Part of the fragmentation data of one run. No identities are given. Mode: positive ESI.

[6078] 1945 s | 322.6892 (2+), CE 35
[175.0447,0.50]; [176.1221,0.03]; [226.1207,0.02]; [288.2726,0.18]; [289.3626,0.02]; [305.0420,0.06]; [311.1968,0.03]; [313.8025,0.64]; [314.9706,0.02]; [339.0131,0.20]; [340.1249,0.03]; [401.3181,0.04]; [424.0330,0.16]; [425.0970,0.03]; [435.1329,0.03]; [436.0830,0.01]; [452.1453,1.00]; [453.1651,0.22]

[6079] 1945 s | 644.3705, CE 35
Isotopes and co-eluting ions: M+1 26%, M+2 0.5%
[244.1320,0.02]; [271.2704,0.02]; [288.2007,0.01]; [311.1523,0.02]; [339.0547,0.08]; [340.1945,0.02]; [357.1465,0.05]; [358.1858,0.01]; [384.3173,0.02]; [401.3538,0.02]; [407.2931,0.01]; [424.0081,0.03]; [425.3304,0.01]; [442.2498,0.01]; [452.1741,0.03]; [470.2034,0.02]; [497.9422,0.02]; [498.5969,0.04]; [499.5667,0.01]; [515.4419,0.46]; [516.4553,0.14]; [608.4672,0.01]; [609.4026,0.04]; [610.4478,0.03]; [626.5144,1.00]; [627.4600,0.65]; [628.5204,0.11]

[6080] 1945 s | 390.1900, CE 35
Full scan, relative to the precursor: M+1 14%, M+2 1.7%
[132.0306,0.09]; [241.0783,0.04]; [247.0562,0.01]; [259.1059,0.07]; [354.0859,0.07]; [368.3328,0.01]; [372.1179,1.00]; [374.0536,0.03]; [383.4436,0.02]

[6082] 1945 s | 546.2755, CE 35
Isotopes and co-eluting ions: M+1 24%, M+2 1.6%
[247.1191,0.06]; [300.1211,0.12]; [354.2502,0.02]; [360.2271,0.04]; [371.2370,0.14]; [399.1703,1.00]; [459.0394,0.02]; [528.3365,0.07]; [536.5685,0.01]

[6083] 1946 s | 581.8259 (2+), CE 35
[219.1442,0.20]; [246.9885,0.23]; [452.2181,0.16]; [459.0031,0.86]; [507.6673,0.26]; [516.6385,0.52]; [525.6357,0.40]; [532.4069,0.54]; [533.0496,0.43]; [561.4462,0.12]; [563.4382,0.18]; [564.7419,0.38]; [573.3322,1.00]; [574.0284,0.42]; [689.4908,0.12]; [731.4944,0.40]; [732.4775,0.15]; [770.5528,0.16]; [785.4700,0.63]; [786.5049,0.24]; [788.5614,0.15]; [898.5334,0.20]; [899.6709,0.18]; [902.7134,0.22]; [916.5132,0.93]; [917.6606,0.51]; [918.5408,0.17]; [932.4963,0.14]

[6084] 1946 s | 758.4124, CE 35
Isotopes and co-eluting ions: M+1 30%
[244.1465,0.03]; [341.1863,0.04]; [358.1495,0.06]; [401.4243,0.02]; [443.1740,0.03]; [453.2644,0.02]; [454.2170,0.03]; [471.2347,0.11]; [472.4125,0.04]; [495.4431,0.04]; [496.3932,0.04]; [498.4011,0.08]; [499.4160,0.03]; [515.4573,0.58]; [516.5284,0.18]; [522.2629,0.02]; [539.3049,0.02]; [550.2591,0.02]; [567.3373,0.04]; [584.2900,0.03]; [585.3185,0.03]; [644.5516,0.03]; [722.8167,0.03]; [723.6802,0.07]; [724.5637,0.10]; [725.4706,0.04]; [741.4077,1.00]; [742.4820,0.54]

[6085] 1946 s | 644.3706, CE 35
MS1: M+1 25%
[226.0940,0.01]; [244.0410,0.02]; [271.1855,0.02]; [311.3084,0.01]; [339.1153,0.07]; [340.3021,0.02]; [357.1472,0.06]; [358.2239,0.01]; [384.3636,0.03]; [401.3170,0.02]; [407.0949,0.02]; [424.0723,0.01]; [425.3094,0.02]; [442.3271,0.01]; [452.1246,0.03]; [453.3123,0.01]; [470.3159,0.02]; [498.4276,0.04]; [499.3988,0.02]; [515.4518,0.54]; [516.5172,0.15]; [592.4056,0.01]; [609.5054,0.04]; [610.4453,0.04]; [626.4689,1.00]; [627.4592,0.64]; [628.4085,0.10]

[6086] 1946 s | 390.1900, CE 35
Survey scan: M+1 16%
[132.0309,0.09]; [241.0079,0.05]; [259.0174,0.08]; [354.1603,0.06]; [372.1115,1.00]; [374.1873,0.02]

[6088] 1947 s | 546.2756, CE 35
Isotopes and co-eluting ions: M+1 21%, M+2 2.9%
[247.1953,0.08]; [300.0772,0.10]; [354.2090,0.02]; [360.2961,0.03]; [371.1754,0.14]; [399.1324,1.00]; [458.9069,0.01]; [528.3603,0.07]

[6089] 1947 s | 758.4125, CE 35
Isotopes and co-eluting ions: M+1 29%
[244.0924,0.03]; [341.2086,0.04]; [358.2068,0.06]; [384.3594,0.02]; [453.4749,0.02]; [454.2653,0.03]; [471.2729,0.13]; [472.2457,0.04]; [495.3683,0.05]; [496.3877,0.06]; [497.5385,0.03]; [498.4838,0.08]; [499.5164,0.03]; [515.4684,0.54]; [516.4122,0.19]; [522.3171,0.03]; [539.3183,0.04]; [550.3229,0.02]; [567.3178,0.04]; [584.3579,0.05]; [644.5568,0.03]; [722.5005,0.03]; [723.5261,0.10]; [724.4831,0.09]; [725.5444,0.03]; [740.6489,0.15]; [741.5269,1.00]; [742.4658,0.41]

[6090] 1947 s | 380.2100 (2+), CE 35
[175.2164,0.06]; [216.1209,0.06]; [226.0932,0.18]; [244.1441,0.31]; [263.1466,0.18]; [264.1801,0.13]; [288.3111,0.08]; [305.6189,0.06]; [313.3534,0.08]; [321.7144,0.29]; [322.4941,0.11]; [361.7361,0.15]; [362.6723,0.31]; [370.6362,0.73]; [371.4236,1.00]; [401.3311,0.11]; [471.1208,0.07]; [494.3840,0.26]; [495.3614,0.35]; [496.5287,0.07]; [513.3265,0.06]; [514.5386,0.12]; [515.4417,0.80]; [516.5184,0.23]; [567.1873,0.06]; [584.2723,0.08]; [654.4733,0.37]; [655.4872,0.13]

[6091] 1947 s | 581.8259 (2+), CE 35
[219.1184,0.17]; [247.0616,0.19]; [450.3493,0.12]; [452.4165,0.12]; [458.7690,0.63]; [459.4872,0.28]; [467.0920,0.16]; [507.7053,0.16]; [516.5343,0.46]; [525.5555,0.30]; [532.6249,0.98]; [559.3109,0.19]; [563.4638,0.13]; [564.5562,0.40]; [573.3009,0.98]; [574.1633,0.26]; [602.4754,0.12]; [731.4445,0.31]; [768.5093,0.12]; [770.5077,0.13]; [785.4553,0.36]; [786.5630,0.20]; [788.6323,0.16]; [898.6769,0.16]; [899.5943,0.20]; [902.6553,0.20]; [916.5537,1.00]; [917.5661,0.40]

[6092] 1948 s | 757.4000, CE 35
[339.2811,0.05]; [340.2513,0.02]; [363.3112,0.02]; [364.2916,0.08]; [365.3555,0.02]; [379.2880,0.04]; [381.2784,0.03]; [382.2706,0.08]; [383.3015,0.02]; [400.2259,0.07]; [407.4110,0.03]; [458.3759,0.01]; [459.3250,0.01]; [466.3820,0.07]; [467.4838,0.02]; [476.3745,0.12]; [477.3513,0.10]; [478.3560,0.01]; [494.3526,1.00]; [495.4487,0.21]; [513.3301,0.03]; [591.4725,0.03]; [641.4671,0.16]; [642.5038,0.05]; [738.4440,0.07]; [739.4342,0.07]; [740.4554,0.02]; [741.4483,0.03]

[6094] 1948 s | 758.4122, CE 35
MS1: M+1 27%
[244.1782,0.03]; [341.2948,0.04]; [358.2980,0.07]; [359.3213,0.02]; [426.3388,0.03]; [454.2563,0.04]; [471.2861,0.14]; [472.2689,0.03]; [480.4636,0.03]; [495.3341,0.04]; [496.3734,0.07]; [498.4690,0.10]; [499.4515,0.04]; [515.4540,0.64]; [516.5214,0.21]; [522.3837,0.04]; [539.3577,0.03]; [550.2388,0.03]; [556.4621,0.03]; [567.4240,0.05]; [584.3209,0.05]; [644.6004,0.03]; [723.4987,0.10]; [724.5056,0.10]; [725.5023,0.04]; [740.6606,0.20]; [741.5173,1.00]; [742.4921,0.59]

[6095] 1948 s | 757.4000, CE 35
[235.2366,0.01]; [251.1913,0.02]; [263.1809,0.02]; [339.3282,0.07]; [363.4122,0.04]; [364.2498,0.08]; [365.3300,0.02]; [379.3412,0.03]; [381.3309,0.03]; [382.2976,0.08]; [383.3406,0.02]; [400.2849,0.07]; [407.3178,0.04]; [466.3834,0.08]; [467.4277,0.01]; [476.3456,0.14]; [477.3640,0.09]; [478.3809,0.02]; [494.3652,1.00]; [495.3578,0.22]; [513.2902,0.04]; [591.4954,0.03]; [641.4639,0.16]; [642.4637,0.06]; [738.4556,0.06]; [739.4280,0.09]; [740.4406,0.04]; [741.4517,0.04]

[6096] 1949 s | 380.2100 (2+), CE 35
[175.0400,0.05]; [216.0957,0.09]; [226.1451,0.19]; [227.1819,0.05]; [244.0260,0.36]; [263.1252,0.25]; [264.1661,0.15]; [288.3055,0.11]; [305.6161,0.07]; [313.1732,0.06]; [321.7005,0.30]; [322.3951,0.09]; [356.3351,0.07]; [361.7736,0.24]; [362.6212,0.26]; [370.6170,0.71]; [371.4163,1.00]; [401.3740,0.11]; [471.2860,0.05]; [494.3742,0.29]; [495.3356,0.42]; [496.3741,0.10]; [514.3288,0.10]; [515.4440,0.90]; [516.5069,0.19]; [584.3839,0.06]; [654.4670,0.34]; [655.4559,0.13]

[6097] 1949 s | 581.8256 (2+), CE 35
[219.0839,0.18]; [247.1222,0.22]; [451.6798,0.17]; [452.5278,0.18]; [458.8651,0.81]; [459.4924,0.31]; [467.1198,0.16]; [507.7365,0.20]; [516.3933,0.51]; [525.3637,0.29]; [532.3787,0.54]; [533.0480,0.57]; [563.4434,0.19]; [564.5660,0.33]; [573.2762,1.00]; [573.9858,0.24]; [602.5430,0.14]; [689.5036,0.13]; [731.4531,0.35]; [785.5295,0.66]; [786.5601,0.21]; [788.5212,0.24]; [789.5646,0.15]; [899.6255,0.21]; [902.6511,0.19]; [916.5283,0.99]; [917.5694,0.57]; [932.6766,0.16]

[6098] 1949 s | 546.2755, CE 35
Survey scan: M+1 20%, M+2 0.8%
[247.1066,0.08]; [248.0898,0.01]; [300.0229,0.10]; [301.0867,0.03]; [354.1093,0.01]; [360.2469,0.03]; [371.1529,0.12]; [372.2230,0.06]; [399.1497,1.00]; [400.2281,0.30]; [459.5146,0.02]; [528.2504,0.07]; [529.3063,0.03]

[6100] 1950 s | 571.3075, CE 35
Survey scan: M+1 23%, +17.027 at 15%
[213.1423,0.07]; [230.1588,1.00]; [329.2391,0.09]; [342.1613,0.02]; [439.2155,0.01]; [553.2416,0.20]; [554.2493,0.02]

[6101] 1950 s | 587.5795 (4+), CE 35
[431.8486,0.04]; [507.0189,0.03]; [519.5402,0.02]; [526.6585,0.03]; [550.1005,0.04]; [550.9271,0.07]; [555.2619,0.32]; [556.2145,0.02]; [572.3152,0.04]; [576.6494,0.04]; [577.2994,0.02]; [579.1774,0.04]; [620.4874,0.06]; [621.0944,0.06]; [647.1956,0.02]; [658.8336,0.08]; [701.8235,0.23]; [734.1354,0.07]; [739.4562,0.11]; [740.1290,1.00]; [744.5585,0.02]; [745.5589,0.02]; [1809.8549,0.03]; [1941.9010,0.02]; [1942.9398,0.02]; [1974.9286,0.06]; [1978.0393,0.03]; [1986.4843,0.03]

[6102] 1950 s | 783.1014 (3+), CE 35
[647.3347,0.35]; [701.8001,0.34]; [734.1318,0.21]; [739.9724,1.00]; [745.6511,0.09]; [766.1783,0.08]; [768.5035,0.14]; [771.7628,0.36]; [772.3749,0.21]; [824.2946,0.11]; [873.6458,0.24]; [874.3139,0.21]; [915.2913,0.06]; [930.3926,0.36]; [931.2834,0.08]; [987.5342,0.16]; [1039.1519,0.07]; [1047.8926,0.15]; [1052.1077,0.25]; [1052.9741,0.09]; [1055.5587,0.08]; [1911.3538,0.07]; [1923.5419,0.06]; [1925.3796,0.06]; [1967.9553,0.25]; [1975.3446,0.07]; [1986.8914,0.08]; [1997.6565,0.21]

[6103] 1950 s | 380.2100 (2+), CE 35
[175.0773,0.07]; [216.1189,0.09]; [226.0575,0.26]; [244.0512,0.40]; [263.1330,0.36]; [264.2278,0.18]; [288.2891,0.12]; [305.5763,0.10]; [313.3655,0.12]; [321.7081,0.34]; [322.3876,0.11]; [356.3622,0.12]; [361.9825,0.29]; [362.9801,0.20]; [370.5585,1.00]; [371.4076,0.99]; [401.3764,0.14]; [471.2002,0.09]; [494.3836,0.37]; [495.3228,0.52]; [496.3219,0.12]; [513.4957,0.08]; [514.5273,0.16]; [515.4083,0.89]; [516.4985,0.24]; [584.2856,0.06]; [654.4542,0.41]; [655.4589,0.15]

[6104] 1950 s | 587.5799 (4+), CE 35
[507.0857,0.02]; [519.6174,0.02]; [526.4576,0.05]; [548.1688,0.01]; [549.9561,0.04]; [550.9045,0.03]; [555.1799,0.34]; [556.3174,0.01]; [572.1401,0.03]; [574.8289,0.02]; [576.5351,0.06]; [577.2953,0.02]; [579.3041,0.03]; [620.6299,0.12]; [647.2712,0.04]; [658.6203,0.09]; [695.6168,0.02]; [701.6746,0.20]; [702.3091,0.01]; [707.0891,0.02]; [733.8672,0.03]; [734.5860,0.03]; [739.9453,1.00]; [741.1717,0.02]; [1763.5250,0.02]; [1963.5745,0.02]; [1972.6663,0.10]; [1974.5667,0.02]

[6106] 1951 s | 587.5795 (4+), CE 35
[431.7624,0.04]; [506.8416,0.03]; [526.5615,0.06]; [550.1153,0.05]; [551.1217,0.04]; [554.6581,0.03]; [555.2706,0.42]; [572.1719,0.04]; [574.6834,0.03]; [576.6287,0.08]; [577.6196,0.02]; [579.2734,0.04]; [620.7219,0.19]; [647.2795,0.05]; [658.7130,0.09]; [701.6859,0.24]; [702.3576,0.06]; [734.1994,0.10]; [739.9288,1.00]; [740.6313,0.19]; [744.5072,0.02]; [1852.2522,0.03]; [1863.1718,0.02]; [1882.0514,0.03]; [1898.7516,0.08]; [1952.4578,0.02]; [1975.2284,0.02]; [1992.6422,0.02]

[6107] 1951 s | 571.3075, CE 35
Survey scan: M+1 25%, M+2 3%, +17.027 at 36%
[213.0536,0.05]; [230.1490,1.00]; [329.2275,0.12]; [342.1305,0.02]; [439.2177,0.02]; [521.7041,0.01]; [538.5474,0.02]; [546.4583,0.01]; [553.2075,0.17]; [554.2437,0.01]

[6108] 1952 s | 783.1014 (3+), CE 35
[647.2258,0.46]; [658.8143,0.11]; [695.8508,0.07]; [701.8131,0.43]; [733.7855,0.11]; [734.4127,0.26]; [739.9753,1.00]; [745.8220,0.07]; [759.8995,0.09]; [762.5688,0.08]; [768.5370,0.14]; [771.3445,0.09]; [772.0545,0.71]; [824.3029,0.11]; [873.8812,0.34]; [915.2610,0.08]; [930.3387,0.39]; [931.1850,0.11]; [987.5963,0.22]; [1047.8699,0.17]; [1051.9858,0.25]; [1052.8999,0.12]; [1055.6233,0.10]; [1857.9045,0.09]; [1907.4723,0.10]; [1932.6360,0.09]; [1969.9110,0.11]; [1989.7794,0.08]

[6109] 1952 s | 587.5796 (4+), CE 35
[431.7750,0.05]; [506.8621,0.04]; [519.5801,0.03]; [526.5701,0.06]; [543.9121,0.04]; [549.8482,0.04]; [550.8990,0.05]; [555.1680,0.45]; [572.1511,0.06]; [576.1607,0.03]; [576.7928,0.07]; [579.1686,0.03]; [620.7264,0.21]; [647.1818,0.03]; [658.5672,0.08]; [701.7387,0.27]; [734.2626,0.08]; [739.5193,0.23]; [740.1550,1.00]; [761.3218,0.02]; [1900.0862,0.02]; [1901.8522,0.03]; [1954.5896,0.06]; [1963.2366,0.06]; [1966.3219,0.02]; [1975.9525,0.04]; [1984.9542,0.03]; [1997.2247,0.02]

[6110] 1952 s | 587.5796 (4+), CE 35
[431.8756,0.06]; [506.8996,0.05]; [519.4795,0.04]; [526.6694,0.10]; [543.8459,0.04]; [548.4451,0.03]; [550.0002,0.10]; [550.8622,0.12]; [554.6613,0.03]; [555.3426,0.58]; [572.1663,0.04]; [576.6041,0.14]; [577.5254,0.03]; [579.1886,0.05]; [620.7377,0.22]; [647.2411,0.07]; [658.6473,0.11]; [659.2812,0.05]; [701.7996,0.39]; [702.6723,0.03]; [733.9073,0.07]; [734.5731,0.07]; [739.7621,0.77]; [740.4092,1.00]; [744.8467,0.03]; [1941.7766,0.04]; [1991.1737,0.07]; [1997.7775,0.05]

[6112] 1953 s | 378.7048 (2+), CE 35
[209.0685,0.02]; [226.2004,0.14]; [244.1819,0.02]; [251.2138,0.05]; [263.2055,0.55]; [264.1640,0.06]; [305.2536,0.09]; [305.8551,0.04]; [312.7310,0.06]; [321.2391,0.36]; [321.8940,0.11]; [355.8645,0.15]; [356.4745,0.03]; [361.2744,0.10]; [362.4478,0.02]; [369.8139,0.40]; [370.4186,0.48]; [400.3495,0.03]; [466.3185,0.02]; [467.4522,0.03]; [476.4184,0.10]; [477.4063,0.07]; [494.3804,1.00]; [495.4265,0.21]; [513.2721,0.22]; [514.2244,0.07]; [609.4891,0.06]; [610.6655,0.04]

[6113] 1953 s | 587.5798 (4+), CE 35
[432.2339,0.03]; [489.4013,0.01]; [507.0899,0.02]; [519.5766,0.03]; [526.6191,0.05]; [544.0257,0.01]; [550.1218,0.05]; [551.1426,0.05]; [555.2483,0.36]; [572.2935,0.04]; [576.6687,0.07]; [579.1628,0.03]; [620.7604,0.15]; [647.1727,0.04]; [658.7616,0.09]; [695.9053,0.02]; [701.8452,0.23]; [734.2416,0.07]; [739.4302,0.08]; [740.0690,1.00]; [741.1749,0.01]; [745.1044,0.01]; [1874.3492,0.04]; [1940.8102,0.02]; [1943.5222,0.02]; [1976.5754,0.03]; [1987.5007,0.03]; [1998.4740,0.10]

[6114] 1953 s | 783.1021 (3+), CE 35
[647.3066,0.40]; [658.9581,0.08]; [695.7968,0.08]; [701.8096,0.41]; [734.1997,0.43]; [739.6747,0.73]; [740.3251,0.55]; [759.7674,0.11]; [762.2879,0.11]; [763.1143,0.09]; [765.9310,0.09]; [768.6339,0.21]; [771.3312,0.11]; [772.0858,1.00]; [873.5633,0.25]; [874.3399,0.34]; [930.4001,0.41]; [931.3142,0.11]; [987.9246,0.18]; [1047.9902,0.21]; [1051.9678,0.36]; [1052.7413,0.09]; [1055.4799,0.13]; [1109.5493,0.10]; [1959.8375,0.26]; [1985.8274,0.10]; [1991.4491,0.23]; [1999.0477,0.39]

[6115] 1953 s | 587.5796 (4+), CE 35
[431.8197,0.02]; [489.2078,0.01]; [507.0211,0.01]; [519.5073,0.02]; [526.6837,0.06]; [548.0501,0.01]; [549.9583,0.03]; [550.8770,0.08]; [555.1789,0.42]; [571.9484,0.05]; [576.6688,0.09]; [579.2070,0.04]; [620.6652,0.18]; [647.1725,0.06]; [658.6518,0.11]; [701.7887,0.22]; [707.1199,0.01]; [734.0381,0.06]; [734.7932,0.01]; [739.3887,0.11]; [740.0075,1.00]; [741.6177,0.02]; [745.3234,0.02]; [1903.0763,0.03]; [1971.5603,0.02]; [1981.3419,0.04]; [1982.8844,0.02]; [1987.5002,0.09]

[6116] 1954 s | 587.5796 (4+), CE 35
[431.8054,0.04]; [506.8734,0.02]; [519.5715,0.02]; [526.5029,0.05]; [549.9305,0.04]; [550.9484,0.06]; [555.3669,0.38]; [571.8066,0.03]; [572.5673,0.03]; [573.5547,0.01]; [574.9645,0.02]; [576.7446,0.09]; [579.1679,0.05]; [614.6711,0.02]; [620.7506,0.14]; [647.2437,0.02]; [658.6675,0.08]; [659.3323,0.02]; [701.9117,0.25]; [734.2087,0.08]; [739.5870,0.10]; [740.1973,1.00]; [1891.3395,0.02]; [1937.1239,0.01]; [1944.3625,0.04]; [1976.2498,0.04]; [1981.9597,0.06]; [1994.1659,0.03]

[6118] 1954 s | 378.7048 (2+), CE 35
[209.2309,0.04]; [226.1323,0.12]; [227.2339,0.02]; [251.2387,0.05]; [263.1615,0.54]; [264.1303,0.06]; [305.4183,0.10]; [312.7382,0.09]; [313.4233,0.03]; [321.3484,0.59]; [326.3177,0.02]; [339.2738,0.03]; [356.0605,0.14]; [361.0752,0.10]; [364.2925,0.02]; [370.0107,0.82]; [370.8778,0.09]; [382.1744,0.02]; [400.2709,0.03]; [466.5085,0.03]; [476.3651,0.07]; [477.2562,0.04]; [494.3504,1.00]; [495.4828,0.15]; [513.3592,0.20]; [514.3889,0.04]; [591.4683,0.02]; [609.5087,0.08]

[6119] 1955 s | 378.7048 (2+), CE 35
[226.1791,0.15]; [244.1828,0.05]; [251.1761,0.06]; [263.1688,0.57]; [264.1584,0.12]; [305.1968,0.13]; [312.7429,0.09]; [321.2646,0.47]; [321.8820,0.23]; [339.2569,0.04]; [355.9425,0.14]; [361.0582,0.05]; [362.1602,0.04]; [369.7462,0.43]; [370.4558,0.61]; [371.3606,0.07]; [400.2959,0.04]; [466.3718,0.03]; [476.2760,0.09]; [477.4422,0.05]; [494.3539,1.00]; [495.3561,0.21]; [496.4041,0.04]; [513.3227,0.23]; [514.4022,0.06]; [515.4670,0.05]; [591.4780,0.03]; [609.4407,0.08]

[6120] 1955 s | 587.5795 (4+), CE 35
[431.8458,0.05]; [519.6111,0.03]; [526.5980,0.10]; [548.0742,0.03]; [550.0325,0.09]; [550.7697,0.07]; [551.4222,0.06]; [554.7387,0.05]; [555.3808,0.57]; [572.3246,0.06]; [574.9681,0.04]; [576.4336,0.08]; [577.1324,0.09]; [579.3012,0.07]; [620.8542,0.29]; [647.2441,0.04]; [658.8052,0.12]; [696.0937,0.03]; [701.8103,0.37]; [734.1209,0.07]; [739.7616,0.77]; [740.4097,1.00]; [744.9697,0.03]; [1935.2448,0.04]; [1976.8000,0.06]; [1979.1078,0.03]; [1987.7714,0.03]; [1999.1649,0.04]

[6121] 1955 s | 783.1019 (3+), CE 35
[489.1918,0.07]; [620.7719,0.06]; [647.1887,0.40]; [658.8056,0.10]; [695.9367,0.11]; [701.6268,0.40]; [733.9666,0.37]; [739.8190,1.00]; [762.5417,0.09]; [766.0357,0.11]; [768.2967,0.12]; [771.8198,0.61]; [824.0557,0.09]; [873.8776,0.38]; [915.3633,0.14]; [921.4794,0.07]; [930.3586,0.33]; [987.5045,0.20]; [1043.0458,0.07]; [1047.8759,0.25]; [1051.9094,0.34]; [1053.0358,0.07]; [1055.5259,0.13]; [1935.6477,0.22]; [1958.7262,0.39]; [1978.7924,0.07]; [1982.6552,0.09]; [1995.5565,0.07]

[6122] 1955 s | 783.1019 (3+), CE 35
[647.2146,0.49]; [658.7719,0.12]; [695.8046,0.11]; [701.7045,0.37]; [702.4745,0.09]; [734.3496,0.36]; [739.3233,0.10]; [739.9838,1.00]; [740.9065,0.09]; [759.7609,0.09]; [765.9365,0.10]; [768.3177,0.16]; [772.0546,0.84]; [824.3865,0.20]; [873.9020,0.51]; [874.8613,0.11]; [930.2238,0.28]; [930.9090,0.42]; [987.4307,0.22]; [1039.4360,0.13]; [1047.9932,0.16]; [1051.9438,0.34]; [1052.9762,0.17]; [1056.7052,0.10]; [1973.5149,0.10]; [1986.8722,0.10]; [1988.5891,0.21]; [1999.6598,0.11]

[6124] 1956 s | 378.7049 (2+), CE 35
[226.1411,0.14]; [244.2397,0.04]; [251.1855,0.04]; [263.1258,0.61]; [264.2144,0.06]; [305.2423,0.14]; [305.9069,0.03]; [312.7321,0.07]; [313.3824,0.02]; [321.3518,0.63]; [339.3384,0.03]; [347.0351,0.02]; [355.9665,0.16]; [357.2658,0.03]; [361.1417,0.08]; [364.3637,0.03]; [370.0009,0.82]; [370.8577,0.10]; [400.2441,0.05]; [466.4505,0.03]; [476.3756,0.08]; [477.4196,0.05]; [494.3929,1.00]; [495.4012,0.20]; [513.3216,0.26]; [514.3718,0.07]; [591.3931,0.03]; [609.4598,0.08]

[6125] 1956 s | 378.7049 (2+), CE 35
[226.1021,0.15]; [244.2208,0.03]; [251.0310,0.05]; [263.1486,0.63]; [264.1555,0.10]; [296.2955,0.05]; [305.2288,0.13]; [312.9397,0.14]; [321.4056,0.63]; [339.3576,0.03]; [355.9468,0.13]; [357.3043,0.04]; [360.9602,0.09]; [370.0516,0.91]; [370.9650,0.20]; [437.0398,0.03]; [466.3047,0.03]; [476.3356,0.09]; [477.3177,0.05]; [494.3966,1.00]; [495.4493,0.23]; [496.5396,0.03]; [513.2974,0.25]; [514.3624,0.09]; [515.5032,0.03]; [591.4891,0.02]; [609.4026,0.07]; [610.4134,0.02]

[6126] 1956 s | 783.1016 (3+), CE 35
[489.0499,0.07]; [647.1917,0.40]; [653.1650,0.06]; [658.6318,0.06]; [695.8853,0.10]; [701.7211,0.36]; [734.0016,0.31]; [739.2822,0.09]; [739.9970,1.00]; [745.7071,0.07]; [759.8216,0.10]; [762.7919,0.09]; [766.0943,0.10]; [768.3613,0.16]; [771.7994,0.60]; [824.3168,0.14]; [864.8090,0.06]; [873.8482,0.43]; [915.0263,0.06]; [930.4192,0.42]; [938.8955,0.06]; [987.3774,0.21]; [1039.2405,0.17]; [1047.9425,0.19]; [1051.9543,0.35]; [1053.4325,0.08]; [1055.5322,0.13]; [1109.1825,0.07]

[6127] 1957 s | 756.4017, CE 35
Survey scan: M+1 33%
[251.1305,0.02]; [263.0917,0.02]; [322.1578,0.01]; [339.3230,0.05]; [351.3873,0.01]; [363.2344,0.04]; [364.2305,0.09]; [379.3864,0.04]; [381.3479,0.04]; [382.3019,0.07]; [400.3215,0.06]; [407.2510,0.04]; [449.0257,0.01]; [459.3829,0.01]; [466.4479,0.07]; [476.3713,0.16]; [477.3086,0.06]; [494.3612,1.00]; [513.2593,0.03]; [573.3759,0.01]; [591.4460,0.04]; [605.3307,0.01]; [641.5231,0.19]; [738.4133,0.07]; [739.4969,0.07]

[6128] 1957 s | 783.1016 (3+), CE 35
[647.3702,0.46]; [658.8007,0.10]; [701.9133,0.45]; [734.1360,0.31]; [740.0135,1.00]; [745.4004,0.09]; [759.7493,0.09]; [768.2122,0.11]; [768.9135,0.08]; [771.8295,0.66]; [772.6686,0.30]; [824.3698,0.11]; [873.9149,0.43]; [874.8807,0.10]; [906.7969,0.07]; [930.1602,0.24]; [930.8525,0.31]; [987.0886,0.07]; [987.7783,0.21]; [1038.5930,0.07]; [1039.6240,0.15]; [1042.9849,0.07]; [1047.9569,0.16]; [1052.0159,0.34]; [1052.9215,0.11]; [1055.5815,0.10]; [1916.4188,0.15]; [1924.2550,0.46]

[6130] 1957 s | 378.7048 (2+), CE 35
[209.1236,0.03]; [226.1206,0.16]; [244.1796,0.05]; [251.1209,0.04]; [263.1476,0.60]; [264.2325,0.10]; [305.3229,0.16]; [312.6294,0.08]; [313.3568,0.05]; [321.3670,0.74]; [322.3644,0.03]; [339.3317,0.05]; [355.7782,0.12]; [356.5537,0.03]; [357.3639,0.03]; [361.1513,0.09]; [370.0374,0.88]; [370.9771,0.16]; [400.3511,0.04]; [476.5234,0.08]; [477.3929,0.05]; [494.3305,1.00]; [495.3645,0.29]; [496.3981,0.04]; [513.3007,0.25]; [514.2917,0.08]; [609.3854,0.05]; [610.4478,0.02]

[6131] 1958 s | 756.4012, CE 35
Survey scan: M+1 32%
[251.1476,0.01]; [263.2027,0.01]; [322.3027,0.01]; [339.3346,0.06]; [351.4113,0.02]; [361.4414,0.01]; [363.2845,0.03]; [364.2685,0.08]; [379.3541,0.03]; [381.2432,0.03]; [382.3323,0.09]; [400.2303,0.06]; [407.3057,0.03]; [449.4230,0.02]; [466.3288,0.09]; [476.3766,0.15]; [477.4394,0.06]; [494.3494,1.00]; [513.2383,0.02]; [591.4296,0.04]; [641.4775,0.15]; [738.3900,0.08]; [739.4939,0.06]

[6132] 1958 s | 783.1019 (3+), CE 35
[489.0977,0.15]; [646.9610,0.35]; [647.6966,0.20]; [701.6088,0.38]; [702.3218,0.25]; [734.0432,0.28]; [739.7947,1.00]; [740.5407,0.30]; [762.7621,0.13]; [766.3389,0.14]; [768.4107,0.18]; [771.4991,0.23]; [772.1784,0.82]; [824.2830,0.18]; [873.5803,0.30]; [874.2005,0.19]; [930.1545,0.27]; [930.8186,0.43]; [987.1028,0.14]; [987.9017,0.23]; [1039.8058,0.13]; [1052.0431,0.28]; [1052.8545,0.18]; [1055.5037,0.19]; [1940.3580,0.15]; [1958.4364,0.21]; [1995.7620,0.13]; [1997.4508,0.18]

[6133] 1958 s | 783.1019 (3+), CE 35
[647.1866,0.34]; [658.5895,0.08]; [695.9627,0.09]; [701.6492,0.30]; [728.3102,0.05]; [733.7409,0.12]; [734.3629,0.14]; [739.8321,1.00]; [744.6597,0.05]; [759.7958,0.06]; [762.2003,0.06]; [765.9727,0.05]; [768.3061,0.16]; [771.8376,0.50]; [824.3246,0.12]; [864.8392,0.05]; [873.8597,0.38]; [915.2608,0.10]; [930.4300,0.37]; [987.3916,0.16]; [1039.0537,0.07]; [1042.9788,0.06]; [1047.8784,0.18]; [1051.9250,0.28]; [1055.4626,0.10]; [1942.0988,0.08]; [1995.2448,0.06]; [1997.8562,0.21]

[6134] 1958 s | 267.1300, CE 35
[119.9803,0.02]; [166.0986,0.76]; [203.0442,0.01]; [206.1413,0.01]; [221.1727,0.33]; [249.0728,1.00]

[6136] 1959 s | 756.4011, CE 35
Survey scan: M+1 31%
[235.2278,0.01]; [251.2055,0.02]; [263.1346,0.01]; [339.3195,0.05]; [351.4230,0.01]; [363.2084,0.04]; [364.2936,0.08]; [379.3110,0.04]; [381.4056,0.03]; [382.3508,0.07]; [400.3329,0.06]; [407.3300,0.02]; [433.3753,0.02]; [449.3989,0.01]; [459.2211,0.01]; [466.4361,0.08]; [476.3393,0.15]; [477.3522,0.07]; [494.3101,1.00]; [513.3289,0.03]; [591.3967,0.04]; [605.3438,0.01]; [641.4971,0.18]; [738.4680,0.08]; [739.4180,0.07]

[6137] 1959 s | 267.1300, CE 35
[120.0059,0.02]; [166.0032,0.76]; [203.1714,0.01]; [221.1644,0.30]; [249.1569,1.00]

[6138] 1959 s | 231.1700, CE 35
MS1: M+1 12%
[71.9045,1.00]; [85.8841,0.02]; [131.9657,0.60]; [185.0844,0.66]; [202.8916,0.07]; [213.0825,0.84]

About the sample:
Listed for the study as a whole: food metagenome, blank sample
MS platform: LTQ-FT (Thermo Fisher Scientific)
Run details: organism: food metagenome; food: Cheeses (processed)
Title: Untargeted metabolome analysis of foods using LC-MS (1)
